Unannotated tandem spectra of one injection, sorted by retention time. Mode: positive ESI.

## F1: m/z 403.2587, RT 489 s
385.2528 (31)
313.1543 (22)
310.2048 (25)
309.1270 (33)
259.0991 (40)
226.1606 (82)
225.1593 (30)
215.1371 (64)
213.0979 (25)
201.1313 (55)
189.1182 (47)
187.1442 (100)
160.0746 (20)
142.1263 (39)
138.0579 (25)
127.0943 (37)
126.0922 (23)
86.0992 (61)

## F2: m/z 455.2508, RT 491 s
455.2471 (50)
340.1877 (100)
339.2062 (4)
312.2106 (4)
231.0554 (4)
229.1512 (19)
227.1290 (5)
227.1034 (93)
226.1208 (10)
215.1452 (3)
213.1207 (5)
199.1084 (72)
170.1083 (8)
158.0527 (4)
129.0653 (3)
116.0733 (7)
86.0971 (8)
70.0672 (25)

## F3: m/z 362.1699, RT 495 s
362.1660 (100)
344.0675 (3)
316.1971 (1)
267.0930 (2)
265.1452 (17)
264.1400 (13)
263.1371 (4)
259.1542 (2)
249.0847 (40)
247.1233 (1)
247.0398 (1)
231.0783 (9)
166.0845 (3)
121.0837 (2)
97.9944 (1)
86.0983 (3)
71.0705 (6)
70.0669 (16)

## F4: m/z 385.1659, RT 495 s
385.1681 (43)
343.1564 (5)
297.1470 (5)
272.0824 (5)
230.0696 (11)
212.0842 (2)
212.0592 (100)
181.0972 (2)
169.1338 (4)
168.0691 (36)
166.0532 (7)
142.0537 (2)
126.0230 (3)
124.0425 (4)
122.0262 (3)
97.9924 (29)
97.0027 (3)
70.0670 (5)

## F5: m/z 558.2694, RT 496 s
403.1782 (3)
385.1640 (100)
343.1561 (3)
341.1818 (2)
297.1479 (8)
272.0771 (5)
230.0673 (7)
212.0594 (56)
168.0698 (14)
97.9924 (3)

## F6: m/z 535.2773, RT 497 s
535.2762 (16)
362.1697 (100)
249.0850 (26)
231.0752 (5)

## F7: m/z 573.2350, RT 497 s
537.2940 (13)
519.2896 (6)
489.2682 (13)
400.1296 (69)
356.1347 (7)
328.1424 (10)
313.1194 (22)
313.0882 (14)
310.1328 (100)
269.1321 (7)
269.0943 (12)
267.0807 (12)
242.0723 (19)
241.0608 (26)
199.0520 (20)
197.0352 (6)
177.0541 (6)
173.0009 (11)

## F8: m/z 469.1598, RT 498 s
469.1640 (100)
425.1377 (18)
407.1324 (12)
379.1377 (3)
379.1146 (5)
361.1397 (5)
354.1982 (7)
348.1013 (6)
335.1382 (3)
290.0742 (11)
287.1010 (4)
285.1001 (4)
255.1375 (4)
229.1549 (32)
197.1254 (6)
173.0873 (6)
130.0880 (3)
70.0669 (14)

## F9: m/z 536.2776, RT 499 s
465.2252 (4)
378.1216 (2)
363.1723 (100)
362.1735 (43)
341.0065 (2)
326.9720 (5)
281.0510 (13)
265.0256 (4)
253.1240 (2)
250.0836 (16)
249.0874 (13)
231.0685 (4)
147.0700 (3)
120.0781 (2)

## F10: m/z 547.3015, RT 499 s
537.2909 (23)
529.2809 (68)
503.2466 (33)
374.1932 (29)
374.1837 (29)
374.1560 (100)
337.1578 (36)
329.1751 (36)
289.1450 (25)
282.0202 (41)
281.0849 (33)
228.1364 (15)
217.0778 (87)
216.0949 (69)
212.0512 (29)
201.1202 (70)
173.1251 (78)
168.0698 (26)

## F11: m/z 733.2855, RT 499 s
733.2849 (100)
715.3557 (15)
646.6614 (6)
602.2106 (9)
602.1812 (36)
584.1902 (7)
525.1972 (33)
524.2194 (5)
394.1833 (21)
394.1085 (61)
378.1491 (6)
376.0946 (7)
352.1643 (6)
349.1213 (4)
281.0231 (60)
265.0311 (15)
209.0941 (6)
191.0785 (9)

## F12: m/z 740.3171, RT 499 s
740.3248 (16)
722.2771 (4)
578.1756 (4)
567.2100 (100)
566.2323 (6)
566.1904 (6)
436.1102 (21)
401.1924 (6)
395.1099 (10)
394.1246 (9)
394.1082 (22)
392.1210 (12)
391.1216 (10)
366.0997 (5)
309.0997 (8)
309.0867 (5)
281.0211 (29)
177.0483 (6)

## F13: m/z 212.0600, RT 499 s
139.1279 (23)
136.0760 (100)
99.0628 (13)
98.0513 (65)
97.9915 (98)
81.9601 (42)
71.0709 (22)
70.0670 (22)
68.0560 (16)
67.0527 (5)
56.9665 (10)
54.9881 (20)

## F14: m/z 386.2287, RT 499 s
255.1420 (11)
254.0859 (9)
245.1071 (14)
245.0746 (7)
243.1665 (8)
241.1520 (7)
232.0840 (7)
231.0688 (7)
227.1360 (20)
226.0862 (7)
213.0694 (44)
212.0564 (43)
169.0731 (10)
168.0597 (11)
128.0711 (100)
100.0796 (18)
97.9925 (24)
70.0684 (19)

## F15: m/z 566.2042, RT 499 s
566.2065 (39)
548.2392 (12)
479.1917 (11)
479.1703 (21)
394.1064 (58)
394.0830 (15)
393.1665 (12)
393.1312 (14)
391.1272 (32)
349.1003 (17)
281.0229 (86)
265.0323 (17)
245.1353 (33)
245.1218 (20)
244.1303 (100)
235.0211 (14)
147.0760 (17)
70.0681 (12)

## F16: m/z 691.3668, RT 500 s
691.3730 (30)
673.2710 (16)
671.2896 (4)
517.1380 (5)
382.1389 (6)
362.1819 (10)
362.1563 (4)
352.2220 (6)
352.1856 (100)
352.1378 (6)
345.1418 (6)
249.0674 (5)
221.0900 (23)
193.1000 (3)
189.1266 (7)
136.0749 (27)
132.1083 (8)
86.0957 (6)

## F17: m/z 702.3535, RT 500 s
702.3469 (24)
529.1694 (3)
529.1406 (4)
385.1363 (3)
363.1729 (100)
363.1140 (3)
362.1708 (94)
361.2099 (2)
250.0858 (6)
249.0880 (13)
231.0760 (3)

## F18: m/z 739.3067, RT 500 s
739.3021 (100)
566.2297 (15)
566.2014 (60)
566.1769 (26)
522.2055 (35)
479.2036 (30)
479.1859 (10)
479.1607 (15)
453.1456 (10)
400.2022 (12)
400.1344 (48)
400.1096 (23)
399.1639 (12)
394.1027 (47)
391.1267 (12)
366.0983 (12)
322.0449 (11)
281.0160 (49)

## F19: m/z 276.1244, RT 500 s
258.1297 (35)
219.0421 (22)
212.0603 (100)
211.0998 (24)
201.0972 (31)
200.0925 (23)
182.0891 (30)
181.1032 (26)
170.0569 (36)
168.0752 (77)
167.0703 (43)
154.0547 (24)
153.0566 (27)
128.0443 (22)
121.9933 (26)
97.9929 (69)
86.0988 (45)
70.0677 (66)

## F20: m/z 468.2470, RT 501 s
432.2137 (8)
393.2173 (10)
378.1420 (8)
353.2024 (5)
353.1853 (19)
335.0606 (5)
295.1428 (6)
286.1747 (8)
242.1450 (8)
227.1074 (9)
225.1212 (6)
197.1281 (12)
173.0914 (100)
116.0747 (6)
101.0687 (11)
86.0997 (9)
84.0482 (6)
70.0676 (19)

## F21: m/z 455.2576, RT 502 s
455.2555 (31)
340.1916 (73)
339.2129 (4)
322.1868 (6)
312.2009 (3)
295.1776 (3)
230.1558 (5)
229.1541 (17)
227.1039 (100)
226.1166 (25)
199.1080 (52)
198.1206 (6)
197.1362 (3)
181.1006 (2)
116.0721 (7)
86.0980 (7)
71.0721 (4)
70.0676 (30)

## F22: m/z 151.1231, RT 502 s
151.1218 (76)
149.1037 (4)
136.0986 (100)
135.0909 (100)
121.0751 (12)
118.0704 (4)
110.0851 (5)
109.0762 (5)
108.0809 (3)
105.0399 (3)
95.0615 (5)
94.0648 (21)
93.0583 (5)
80.0513 (5)
68.0539 (4)
67.0582 (5)
54.0494 (3)
53.0411 (10)

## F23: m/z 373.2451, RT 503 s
357.0696 (30)
356.1186 (16)
355.1783 (13)
283.0436 (22)
268.9965 (100)
267.0031 (26)
252.9736 (35)
250.9774 (17)
224.9306 (11)
194.9704 (8)
171.1151 (14)
149.0473 (10)
143.1210 (8)
143.1117 (9)
86.0983 (45)
75.0426 (9)
73.0495 (15)
69.0713 (8)

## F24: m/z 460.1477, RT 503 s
460.1536 (30)
442.2168 (11)
442.1223 (22)
284.0977 (46)
266.0903 (30)
266.0731 (12)
238.0992 (7)
220.0840 (13)
202.0785 (7)
202.0668 (7)
178.0734 (6)
177.0530 (100)
152.0549 (23)
149.0597 (19)
145.0284 (46)
135.0303 (6)
117.0355 (14)
89.0410 (7)

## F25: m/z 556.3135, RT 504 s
556.3153 (28)
538.2532 (11)
378.1306 (3)
355.1768 (4)
340.2275 (5)
327.1530 (5)
245.1331 (3)
244.1344 (4)
217.1339 (100)
200.1105 (28)
199.1176 (9)
188.1055 (51)
187.1254 (12)
170.0908 (9)
158.0948 (9)
153.0715 (3)
144.0820 (21)
136.0761 (3)

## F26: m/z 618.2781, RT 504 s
505.2638 (9)
504.2634 (7)
472.2694 (8)
408.1873 (13)
407.1939 (24)
374.1702 (23)
245.1250 (86)
244.1318 (100)
234.1322 (10)
227.1029 (10)
217.1366 (14)
211.1430 (16)
183.1515 (11)
148.0816 (7)
147.0783 (20)
136.0776 (8)
130.0486 (10)
70.0679 (20)

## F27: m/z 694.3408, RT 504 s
694.3386 (73)
543.1147 (10)
466.2365 (29)
455.2571 (35)
450.2380 (54)
450.2143 (16)
422.2502 (29)
422.2321 (15)
341.1865 (11)
337.1531 (43)
245.1127 (100)
244.1280 (89)
240.0933 (17)
214.1279 (9)
213.1280 (21)
183.1527 (41)
147.0761 (13)
70.0676 (15)

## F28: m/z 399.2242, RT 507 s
324.2187 (6)
324.1874 (14)
296.2015 (11)
227.1772 (6)
211.1467 (38)
211.1073 (6)
189.1209 (51)
187.1253 (9)
183.1485 (86)
183.1119 (39)
170.0983 (8)
158.0982 (6)
138.0896 (5)
86.0979 (100)
84.0448 (7)
72.0836 (17)
70.0684 (52)
69.0727 (9)

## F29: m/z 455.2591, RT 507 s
455.2548 (66)
340.1887 (97)
339.2097 (12)
231.0981 (8)
231.0865 (6)
229.1532 (15)
227.1017 (100)
226.1181 (30)
215.1523 (5)
214.1586 (6)
199.1070 (52)
198.1266 (12)
187.1223 (14)
170.0964 (19)
158.0953 (10)
116.0724 (6)
86.0976 (8)
70.0671 (34)

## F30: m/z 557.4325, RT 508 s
371.2299 (3)
371.1411 (3)
365.1636 (3)
212.1273 (3)
188.1277 (4)
187.1222 (82)
171.0990 (3)
170.0953 (100)
168.0834 (5)
159.0985 (7)
158.0975 (49)
155.0750 (7)
144.0794 (7)
143.0735 (8)
142.0739 (3)
129.0636 (4)
116.0703 (4)
86.1015 (3)

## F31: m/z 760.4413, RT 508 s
760.4380 (4)
742.2883 (4)
644.2318 (3)
574.3231 (92)
528.1960 (3)
421.1942 (3)
372.2008 (5)
362.2026 (7)
312.1915 (7)
263.1420 (8)
245.1370 (5)
245.1165 (3)
244.1290 (15)
235.1448 (8)
213.1225 (100)
170.0989 (3)
136.0752 (4)
70.0694 (3)

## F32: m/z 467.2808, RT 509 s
449.2333 (100)
449.1962 (45)
431.1683 (36)
281.1086 (14)
225.0963 (13)
189.1289 (29)
188.1212 (68)
187.1198 (76)
183.1038 (17)
171.0990 (90)
170.0958 (89)
159.0976 (73)
158.0996 (70)
145.0855 (26)
144.0826 (10)
143.0807 (15)
120.0759 (35)
86.0962 (8)

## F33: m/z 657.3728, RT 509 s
657.3823 (9)
639.2985 (9)
526.2828 (12)
471.2824 (100)
328.2336 (13)
256.1337 (9)
244.1387 (20)
227.1019 (30)
227.0729 (8)
215.1368 (11)
199.1864 (13)
187.1326 (27)
187.1204 (36)
173.0835 (7)
170.0987 (68)
158.0949 (34)
144.0790 (13)
130.0499 (8)

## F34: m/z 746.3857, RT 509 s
657.3503 (51)
657.3230 (24)
560.3716 (15)
558.2797 (19)
558.2567 (100)
530.2853 (19)
526.3185 (14)
521.2202 (19)
459.2019 (16)
388.1628 (20)
312.1649 (29)
302.1519 (14)
287.1124 (14)
257.1218 (18)
229.0982 (19)
203.0898 (15)
203.0810 (18)
186.0921 (25)

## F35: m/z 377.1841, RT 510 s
377.1790 (52)
360.1549 (67)
359.2017 (34)
314.1448 (31)
266.1435 (33)
246.1489 (63)
246.0894 (95)
229.1120 (38)
229.0660 (46)
212.0907 (63)
201.0680 (78)
187.1090 (45)
166.0859 (58)
158.0926 (43)
141.1009 (57)
104.0521 (100)
86.0966 (27)
56.0516 (31)

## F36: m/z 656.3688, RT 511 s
612.2864 (38)
470.2812 (11)
470.2521 (55)
470.2093 (11)
470.1940 (22)
245.1078 (32)
244.1311 (24)
187.1232 (100)
170.0926 (53)
159.1004 (19)
158.0968 (70)
147.0808 (9)
143.1129 (6)
70.0704 (21)

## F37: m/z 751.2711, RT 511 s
565.2803 (7)
565.1581 (100)
547.1475 (30)
529.1436 (12)
511.1257 (14)
499.1399 (9)
493.1179 (17)
469.1009 (8)
451.0988 (6)
445.1041 (11)
433.0832 (7)
427.1004 (7)
397.0875 (12)
379.0772 (15)
349.0695 (7)
337.0730 (6)
325.0705 (7)
295.0552 (7)

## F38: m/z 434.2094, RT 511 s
434.2127 (71)
388.1490 (27)
336.1339 (8)
307.1660 (8)
283.1223 (8)
188.1217 (5)
187.1256 (59)
186.0903 (8)
170.0943 (100)
168.0841 (16)
158.0961 (69)
155.0721 (15)
154.0632 (4)
153.0663 (4)
146.0585 (3)
144.0828 (4)
143.0732 (25)

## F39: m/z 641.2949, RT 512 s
641.2907 (100)
621.2551 (23)
455.2375 (7)
425.1840 (30)
340.2037 (11)
331.1776 (5)
331.1710 (6)
331.1483 (7)
314.1339 (5)
297.1112 (7)
283.1458 (22)
269.0875 (4)
244.1278 (5)
217.1199 (22)
199.1029 (6)
170.0926 (5)
136.0774 (13)
120.0815 (10)

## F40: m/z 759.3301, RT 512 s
759.3412 (81)
623.2048 (6)
600.2092 (12)
516.2075 (5)
391.1949 (8)
372.1906 (10)
369.1386 (28)
352.1095 (8)
244.1297 (100)
240.0984 (17)
227.1103 (4)
212.1076 (4)
147.0796 (8)
130.0477 (2)
129.0645 (2)
70.0699 (5)

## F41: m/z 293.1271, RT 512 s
275.1320 (3)
275.0969 (3)
229.1598 (3)
229.1149 (9)
229.0932 (14)
178.0482 (16)
174.1073 (11)
168.0768 (5)
156.0895 (25)
155.0896 (5)
137.0471 (100)
131.0506 (7)
119.0398 (13)
93.0742 (8)
91.0573 (6)
77.0425 (4)
70.0677 (4)
65.0412 (5)

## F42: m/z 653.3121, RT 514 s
653.3164 (27)
548.2718 (61)
548.2358 (6)
538.3024 (9)
520.2928 (13)
520.2729 (37)
435.1754 (11)
413.2337 (100)
407.1974 (7)
395.2369 (10)
338.1486 (10)
338.1307 (9)
316.1910 (9)
308.1917 (15)
280.1992 (40)
183.1477 (29)
167.1205 (6)
70.0673 (8)

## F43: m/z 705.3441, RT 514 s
705.3380 (100)
542.3033 (2)
542.2802 (3)
465.2742 (2)
461.2439 (15)
443.2388 (2)
433.2375 (2)
374.2044 (6)
356.2062 (1)
332.1500 (6)
280.1651 (2)
261.1197 (5)
245.1186 (4)
188.1261 (2)
187.1277 (2)
183.1509 (2)
183.1426 (3)
136.0759 (2)

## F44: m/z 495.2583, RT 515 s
495.2536 (100)
477.1938 (12)
423.2024 (23)
226.1218 (34)
214.1269 (4)
213.1254 (29)
189.1280 (4)
187.1223 (94)
170.0963 (89)
168.0758 (4)
158.0942 (81)
156.0797 (18)
154.0640 (10)
143.0715 (17)
70.0683 (7)

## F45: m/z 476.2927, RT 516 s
379.1955 (19)
321.1047 (4)
309.1118 (9)
266.1068 (10)
188.1497 (3)
188.1242 (47)
187.1236 (58)
177.0600 (4)
171.0988 (50)
170.0963 (100)
159.0999 (39)
158.0984 (39)
155.0685 (12)
149.0786 (5)
144.0817 (6)
143.0684 (9)
131.0710 (5)
70.0674 (4)

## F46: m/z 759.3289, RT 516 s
759.3336 (93)
741.1759 (3)
573.3444 (3)
519.2696 (4)
516.2104 (17)
427.0828 (3)
391.1817 (4)
369.1468 (6)
369.1291 (10)
281.0537 (2)
244.1312 (100)
240.0990 (16)
227.1007 (10)
226.1181 (3)
222.0900 (3)
147.0762 (11)
120.0817 (3)
70.0662 (2)

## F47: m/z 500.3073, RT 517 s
482.2060 (8)
387.2265 (9)
385.1852 (9)
286.1758 (48)
272.0892 (18)
265.0814 (8)
243.1388 (8)
215.1385 (100)
212.0803 (7)
203.1030 (46)
187.1438 (54)
185.1195 (7)
171.0893 (7)
170.0926 (30)
169.1434 (6)
169.0977 (23)
137.0667 (8)
70.0683 (19)

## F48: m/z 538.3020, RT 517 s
538.2997 (77)
378.1191 (13)
352.1882 (49)
283.0559 (8)
283.0452 (14)
263.1447 (16)
253.1220 (22)
253.1097 (8)
195.0791 (9)
188.0294 (13)
187.1208 (95)
178.0813 (9)
170.0988 (100)
166.0841 (15)
159.1107 (16)
158.0932 (59)
120.0801 (15)
72.0825 (10)

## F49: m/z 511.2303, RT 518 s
511.2257 (100)
493.2092 (4)
493.1747 (6)
449.1860 (3)
394.1836 (4)
253.1274 (20)
235.1188 (19)
231.1218 (5)
214.1239 (9)
213.1245 (5)
186.1020 (3)
186.0838 (4)
157.0881 (4)
156.0760 (20)
120.0850 (5)
120.0775 (5)
110.0737 (7)
70.0661 (5)

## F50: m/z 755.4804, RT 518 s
737.2892 (3)
711.3453 (3)
569.3631 (100)
409.2678 (2)
404.1676 (2)
383.2663 (38)
357.2122 (5)
355.2728 (9)
312.2289 (26)
284.1947 (6)
270.1819 (4)
267.2049 (2)
258.1471 (10)
213.1600 (22)
187.1075 (31)
185.1639 (13)

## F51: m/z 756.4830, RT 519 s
738.3088 (19)
738.2474 (19)
570.3965 (21)
570.3638 (100)
569.3845 (21)
569.3477 (19)
514.1818 (16)
438.0972 (15)
384.2697 (45)
383.2599 (21)
383.1438 (14)
313.2259 (25)
312.2428 (14)
258.1506 (13)
214.1610 (13)
213.1604 (35)
188.1250 (18)
187.1063 (62)

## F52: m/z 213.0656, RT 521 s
213.0687 (2)
195.0542 (6)
185.0672 (5)
167.0594 (100)
166.0532 (10)
141.0470 (5)
140.0489 (99)
114.0330 (4)
113.0399 (7)

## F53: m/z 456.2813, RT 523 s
456.2756 (97)
439.2025 (6)
438.2802 (8)
438.1827 (7)
410.2802 (8)
357.2094 (23)
286.1779 (74)
268.1673 (10)
240.1739 (6)
229.1541 (100)
228.1077 (8)
227.0990 (6)
171.1098 (11)
155.0819 (34)
143.1179 (15)
127.0862 (18)
72.0829 (9)
70.0679 (36)

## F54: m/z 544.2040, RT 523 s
544.2114 (100)
526.1965 (77)
526.1682 (11)
498.2462 (17)
498.2236 (31)
469.1677 (9)
309.0946 (40)
236.1133 (15)
218.1010 (49)
202.0941 (16)
200.0910 (24)
195.0712 (8)
187.1225 (11)
182.0827 (22)
177.0566 (92)
170.0930 (8)
145.0229 (24)
117.0321 (11)

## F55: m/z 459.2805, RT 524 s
459.2791 (20)
367.2188 (9)
295.1863 (7)
249.1197 (5)
238.0788 (5)
223.1188 (6)
203.1345 (5)
203.1247 (11)
149.0836 (11)
147.1014 (100)
144.1026 (6)
131.0684 (20)
129.0932 (7)
120.0840 (6)
75.0446 (14)
73.0662 (45)
57.0353 (12)
55.0586 (14)

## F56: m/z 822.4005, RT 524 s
822.4070 (40)
804.3946 (6)
598.2822 (100)
581.2602 (23)
581.2158 (6)
578.2864 (53)
415.2520 (10)
373.1817 (8)
355.1623 (34)
354.1756 (64)
337.1537 (21)
336.1649 (6)
257.1277 (8)
245.1167 (11)
244.1292 (32)
243.1471 (21)
226.1172 (20)
209.0885 (5)

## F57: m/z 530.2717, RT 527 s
530.2744 (100)
528.5713 (1)
512.1834 (1)
402.2132 (1)
383.2085 (10)
365.1902 (1)
349.1421 (1)
348.1682 (1)
268.1424 (17)
263.1374 (11)
255.1508 (2)
240.1456 (8)
226.1200 (1)
209.0919 (3)
181.0950 (1)
115.0890 (1)
112.0891 (1)
70.0676 (6)

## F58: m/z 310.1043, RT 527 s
237.0996 (100)
221.0725 (15)
219.0856 (12)
201.0871 (12)
178.0554 (69)
177.0603 (23)
168.0817 (11)
167.0801 (29)
150.0623 (25)
146.0290 (32)
145.0260 (30)
130.0706 (24)
118.0384 (18)
117.0338 (27)
108.0436 (17)
90.0391 (14)
89.0378 (12)
70.0687 (12)

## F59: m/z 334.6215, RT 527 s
312.1113 (100)
278.0652 (14)
278.0473 (23)
278.0334 (19)
250.0556 (29)
250.0445 (35)
228.0998 (42)
192.0733 (40)
167.0116 (48)
151.0171 (32)
140.0012 (24)
137.9884 (17)
121.9920 (23)
120.0793 (54)
116.0729 (18)
102.0554 (24)
84.0434 (37)
70.0680 (31)

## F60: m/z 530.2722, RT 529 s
530.2719 (100)
528.5861 (1)
484.2519 (1)
383.2001 (10)
365.1920 (1)
320.1786 (1)
286.1498 (1)
268.1401 (17)
263.1361 (12)
251.1158 (2)
240.1477 (7)
227.0938 (1)
226.1247 (1)
209.0941 (3)
181.0993 (2)
112.0860 (2)
86.0960 (1)
70.0670 (5)

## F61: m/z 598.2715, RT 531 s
598.2800 (14)
580.1855 (4)
467.1826 (2)
451.2054 (3)
383.1459 (5)
370.1604 (3)
370.1197 (2)
358.2085 (3)
352.1240 (4)
245.1131 (100)
241.0784 (2)
229.1559 (14)
227.1046 (4)
183.1483 (3)
181.0985 (2)
86.0985 (4)
70.0672 (12)

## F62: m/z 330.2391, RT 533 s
330.2417 (2)
238.0895 (2)
231.1677 (11)
199.1438 (17)
185.1703 (3)
171.1498 (67)
132.1012 (4)
86.0976 (6)
72.0832 (100)
55.0578 (13)

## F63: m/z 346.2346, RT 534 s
346.2346 (3)
245.1840 (4)
215.1384 (14)
196.0939 (8)
187.1435 (100)
169.1308 (3)
143.1178 (8)
142.1244 (15)
126.1303 (2)
126.0939 (3)
101.0698 (10)
86.0980 (21)
84.0462 (3)
74.0600 (7)
69.0718 (5)
56.0551 (4)

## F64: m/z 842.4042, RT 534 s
842.4072 (100)
825.3875 (2)
616.3126 (2)
599.2870 (15)
598.2772 (2)
598.2507 (4)
571.3094 (2)
488.2477 (15)
471.2050 (2)
452.2138 (3)
391.2027 (3)
390.1720 (2)
356.1624 (2)
355.1634 (9)
245.1230 (2)
244.1298 (14)
227.1022 (6)
199.1083 (2)

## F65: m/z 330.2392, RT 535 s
231.1709 (16)
199.1431 (23)
171.1499 (69)
170.0973 (4)
143.1520 (3)
132.1026 (5)
86.0981 (6)
72.0825 (100)
57.0605 (2)
55.0573 (16)

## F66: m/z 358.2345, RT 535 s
340.1862 (9)
340.1056 (8)
261.1743 (10)
246.1075 (7)
245.1233 (9)
243.1721 (16)
217.1292 (15)
211.1422 (16)
192.1063 (9)
183.1494 (97)
183.1144 (19)
181.0960 (9)
148.0946 (29)
130.0871 (20)
86.0980 (18)
84.0459 (9)
74.0622 (10)
70.0680 (100)

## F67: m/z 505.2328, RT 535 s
505.2290 (6)
421.2554 (4)
313.1077 (14)
306.1904 (3)
295.0963 (100)
278.1883 (6)
277.1876 (2)
267.1056 (7)
263.1406 (3)
260.1085 (3)
249.0902 (25)
213.1261 (5)
209.0922 (2)
84.9603 (6)

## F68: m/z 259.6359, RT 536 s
249.0874 (100)
243.1140 (26)
230.1167 (13)
216.0836 (38)
207.0453 (19)
201.0971 (32)
192.0181 (12)
191.0045 (12)
188.0939 (14)
188.0881 (20)
187.0830 (11)
173.0678 (11)
172.9824 (11)
136.0087 (10)
129.0484 (31)
86.0972 (24)
84.0471 (15)
70.0681 (17)

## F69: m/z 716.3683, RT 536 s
698.2333 (13)
619.2896 (10)
506.2347 (95)
506.1309 (9)
505.2342 (48)
471.2423 (16)
377.1445 (13)
314.1074 (8)
313.1104 (7)
296.0991 (65)
295.0952 (100)
250.1014 (7)
249.0889 (9)
245.1184 (10)
244.1237 (12)
227.1152 (7)
226.1240 (7)
217.1348 (7)

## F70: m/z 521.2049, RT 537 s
521.2113 (15)
503.2653 (17)
493.2195 (18)
475.2086 (41)
475.1833 (55)
449.2408 (23)
437.2429 (28)
359.2203 (10)
324.1614 (11)
311.0665 (100)
279.1317 (10)
267.0789 (63)
263.1462 (9)
263.0482 (15)
224.9934 (13)
221.1272 (11)
211.1458 (9)
195.0204 (12)

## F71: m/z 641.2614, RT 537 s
641.2681 (18)
605.1862 (2)
475.2077 (6)
431.1292 (57)
413.1190 (7)
403.1371 (5)
385.1210 (100)
301.0902 (3)
283.0738 (84)
267.0759 (3)
265.0650 (26)
263.0454 (5)
224.9970 (3)
208.9961 (2)
174.9890 (2)
174.9834 (3)
169.0041 (5)

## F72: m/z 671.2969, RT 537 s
625.2933 (16)
505.2401 (5)
505.1642 (4)
505.1300 (3)
461.1551 (5)
415.1538 (100)
397.1425 (33)
369.1513 (36)
317.1493 (2)
295.0914 (8)
294.0227 (2)
267.1059 (4)
251.0208 (7)
249.0890 (26)
205.0202 (14)
185.1031 (2)
177.0224 (3)
159.0118 (9)

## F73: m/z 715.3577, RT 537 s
715.3497 (100)
618.3058 (3)
505.2351 (34)
471.2325 (18)
470.2284 (8)
459.2163 (2)
376.1939 (4)
313.1070 (6)
295.0983 (41)
267.1069 (3)
249.0910 (6)
246.1252 (5)
245.1191 (13)
244.1308 (6)
227.1185 (3)
226.1152 (7)
218.1355 (2)
217.1336 (3)

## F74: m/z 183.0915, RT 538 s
183.0899 (100)
181.0749 (8)
168.0669 (28)
167.0611 (7)
166.0616 (2)
156.0789 (3)
155.0712 (3)
154.0635 (12)
142.0628 (11)
141.0564 (8)
140.0494 (14)
128.0576 (8)
127.0529 (4)
115.0537 (75)
114.0466 (3)
89.0393 (11)
65.0405 (3)
63.0246 (3)

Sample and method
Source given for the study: vinegar
MS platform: Agilent 5977B,  TripleTOF5600
Material: commercial vinegar
Title: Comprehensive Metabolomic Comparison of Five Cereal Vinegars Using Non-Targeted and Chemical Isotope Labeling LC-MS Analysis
